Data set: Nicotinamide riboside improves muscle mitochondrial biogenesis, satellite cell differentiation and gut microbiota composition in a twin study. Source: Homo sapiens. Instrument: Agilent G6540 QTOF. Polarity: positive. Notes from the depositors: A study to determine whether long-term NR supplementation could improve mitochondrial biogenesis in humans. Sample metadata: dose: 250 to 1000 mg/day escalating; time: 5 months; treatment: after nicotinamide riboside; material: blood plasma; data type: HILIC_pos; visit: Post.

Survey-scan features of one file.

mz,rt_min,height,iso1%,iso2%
189.160,6.95,1.0e4,8,-
156.077,6.99,2.3e5,7,1
110.071,6.99,1.2e4,12,-
161.129,7.00,5.2e3,-,-
178.059,7.00,4.3e3,13,-
189.135,7.03,4.4e3,-,-
170.093,7.07,1.7e5,8,1
175.119,7.15,2.3e5,7,1
349.231,7.15,4.0e3,-,-
197.101,7.15,3.3e3,-,-
147.113,7.29,1.2e5,7,1
130.086,7.29,1.5e4,9,-
133.097,7.35,3.1e4,7,-
116.071,7.35,9.2e3,5,-
115.086,7.35,3.1e3,-,-
276.119,7.46,3.0e3,-,-
151.035,7.61,7.7e3,16,13
349.018,7.69,8.0e3,16,41
241.032,7.91,4.9e3,-,-
263.088,7.94,2.8e3,-,-
293.098,7.95,1.9e4,12,3
167.013,8.14,8.1e3,-,-
125.986,8.15,8.5e3,4,-
255.944,8.15,5.8e3,-,-
214.918,8.16,4.7e3,-,-
420.006,8.40,2.8e3,21,-
192.138,10.33,3.8e3,-,-
383.399,10.44,2.4e3,-,-
391.284,10.55,7.2e3,-,-
194.118,10.63,5.7e3,-,-
436.342,10.63,3.1e3,-,-
195.123,10.68,6.6e3,-,-
663.454,10.69,8.2e3,39,14
537.536,10.69,2.5e3,39,-
708.509,10.69,2.4e3,41,-
244.191,11.97,3.0e3,-,-
